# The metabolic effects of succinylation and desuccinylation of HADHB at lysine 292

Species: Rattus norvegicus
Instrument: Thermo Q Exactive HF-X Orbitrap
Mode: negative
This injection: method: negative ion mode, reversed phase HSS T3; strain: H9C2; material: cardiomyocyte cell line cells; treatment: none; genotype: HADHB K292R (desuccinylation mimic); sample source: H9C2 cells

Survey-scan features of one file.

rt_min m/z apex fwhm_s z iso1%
0.10 87.0078 1.2e7 11 - -
0.25 83.0241 6.0e6 10 - -
0.40 87.0078 1.2e7 4 - -
0.41 89.0234 4.4e7 23 - -
0.49 98.0237 7.5e6 14 - -
0.49 88.0393 5.7e6 15 - -
0.58 201.0242 3.4e7 5 1 15
0.61 283.0285 8.9e6 5 1 20
0.61 365.0304 8.1e6 5 - -
0.63 447.0352 1.5e7 4 1 26
0.64 961.0544 1.0e7 4 - -
0.65 305.0223 3.0e8 4 1 9
0.65 387.0268 2.5e8 4 1 12
0.65 469.0265 1.8e8 4 1 15
0.65 551.0345 1.4e8 4 1 18
0.65 633.0358 1.1e8 4 1 20
0.65 715.0352 8.4e7 4 1 21
0.65 797.0434 5.1e7 4 1 20
0.65 567.0032 1.2e7 4 - -
0.65 485.0001 1.2e7 3 1 13
0.65 649.0102 1.2e7 4 - -
0.65 731.0108 1.0e7 3 - -
0.65 880.0475 6.9e6 4 - -
0.65 813.0179 6.5e6 3 - -
0.66 141.0155 1.0e9 5 1 5
0.66 223.0187 2.2e8 4 1 6
0.66 320.9960 9.5e6 4 - -
0.66 127.0004 5.8e6 4 - -
0.68 402.9957 2.2e7 4 - -
0.68 528.9666 2.2e7 2 - -
0.68 200.9447 5.3e6 3 - -
0.69 96.9686 1.8e9 2 - -
0.69 178.9722 2.4e8 3 - -
0.69 216.9283 1.5e8 2 - -
0.69 282.9580 8.3e7 4 - -
0.69 260.9761 7.9e7 4 - -
0.69 364.9593 4.9e7 2 - -
0.69 298.9301 4.6e7 2 - -
0.69 156.9899 1.6e7 4 - -
0.69 98.9729 1.4e7 2 - -
